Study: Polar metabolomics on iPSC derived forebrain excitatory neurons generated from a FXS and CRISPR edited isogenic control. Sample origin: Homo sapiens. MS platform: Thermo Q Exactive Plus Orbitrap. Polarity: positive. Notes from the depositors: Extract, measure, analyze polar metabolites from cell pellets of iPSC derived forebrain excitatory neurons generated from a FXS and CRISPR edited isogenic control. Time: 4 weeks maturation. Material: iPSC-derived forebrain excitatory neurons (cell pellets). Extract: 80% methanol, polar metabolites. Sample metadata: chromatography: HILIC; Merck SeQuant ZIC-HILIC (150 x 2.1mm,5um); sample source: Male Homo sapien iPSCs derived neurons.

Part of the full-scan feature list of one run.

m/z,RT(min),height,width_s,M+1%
488.154,3.33,6.6e4,33,-
133.076,3.33,4.8e4,98,-
158.986,3.33,4.2e4,36,-
147.055,3.33,3.6e4,16,-
97.040,3.36,1.1e5,20,-
204.124,3.36,5.2e4,59,-
220.108,3.36,4.4e4,20,-
133.101,3.36,4.4e4,9,-
208.154,3.38,1.4e5,26,-
235.119,3.38,1.3e5,19,-
202.144,3.38,4.9e4,22,-
185.128,3.38,4.3e4,26,-
74.080,3.38,3.9e4,22,-
102.067,3.38,3.5e4,17,-
210.196,3.40,1.2e5,74,-
114.128,3.40,1.1e5,156,-
125.096,3.40,6.4e4,29,-
89.108,3.40,3.4e4,13,-
143.154,3.40,3.3e4,16,-
153.091,3.43,6.4e4,38,-
82.066,3.43,4.3e4,23,-
116.082,3.43,3.6e4,7,-
162.091,3.43,3.2e4,19,-
188.128,3.45,1.8e5,29,-
196.133,3.45,1.0e5,59,-
250.093,3.45,8.1e4,17,-
118.091,3.45,7.2e4,42,-
178.098,3.45,7.1e4,32,-
253.128,3.45,7.0e4,39,-
104.037,3.45,4.6e4,39,-
104.097,3.45,4.1e4,14,-
111.044,3.45,3.9e4,17,-
261.131,3.45,3.8e4,14,-
212.105,3.48,5.5e4,13,-
171.138,3.48,4.4e4,46,-
199.108,3.48,4.2e4,17,-
264.195,3.48,4.0e4,38,-
218.103,3.48,3.9e4,28,-
142.123,3.50,2.0e5,36,-
124.112,3.50,1.6e5,27,-
222.149,3.50,1.4e5,29,-
179.119,3.50,1.0e5,48,-
268.129,3.50,8.7e4,38,-
178.109,3.50,7.4e4,77,-
159.076,3.50,6.1e4,26,-
107.086,3.50,5.6e4,39,-
252.048,3.50,4.7e4,14,-
167.118,3.50,4.4e4,48,-
132.089,3.50,4.2e4,51,-
96.081,3.50,4.1e4,9,-
212.164,3.50,3.4e4,16,-
178.114,3.52,1.6e5,20,-
439.328,3.52,1.2e5,26,-
112.076,3.52,8.2e4,30,-
152.107,3.52,8.0e4,27,-
170.092,3.52,7.2e4,25,-
167.154,3.52,5.9e4,75,-
238.144,3.52,4.6e4,39,-
340.284,3.52,4.0e4,13,-
663.453,3.52,3.8e4,68,-
278.248,3.52,3.7e4,29,-
232.169,3.52,3.4e4,12,-
231.134,3.52,2.8e4,16,-
72.081,3.55,4.1e5,93,-
153.066,3.55,7.4e4,45,-
184.097,3.55,7.3e4,49,-
103.076,3.55,6.6e4,72,-
234.149,3.55,5.7e4,69,-
252.159,3.55,4.6e4,38,-
106.112,3.55,3.9e4,12,-
147.080,3.55,3.3e4,20,-
150.128,3.57,1.6e5,96,-
180.138,3.57,1.2e5,78,-
104.111,3.57,1.2e5,59,-
197.103,3.57,6.8e4,23,-
110.097,3.57,6.6e4,67,-
251.139,3.57,5.4e4,25,-
198.088,3.57,5.0e4,39,-
92.058,3.57,4.9e4,36,-
137.107,3.57,4.4e4,20,-
104.112,3.57,4.2e4,14,-
105.070,3.57,3.9e4,13,-
125.090,3.57,2.9e4,16,-
164.070,3.60,4.2e4,36,-
102.067,3.60,3.9e4,10,-
194.129,3.60,3.7e4,43,-
275.110,3.60,2.9e4,9,-
259.129,3.62,2.4e5,19,-
393.297,3.62,6.1e4,91,-
206.067,3.62,3.4e4,19,-
129.066,3.64,1.5e5,26,-
187.097,3.64,5.0e4,23,-
200.128,3.64,4.4e4,61,-
267.195,3.64,3.9e4,16,-
177.139,3.67,7.6e4,77,-
99.075,3.67,6.6e4,145,-
166.123,3.67,6.2e4,127,-
169.108,3.67,5.9e4,61,-
212.105,3.67,4.8e4,9,-
75.056,3.67,4.4e4,93,-
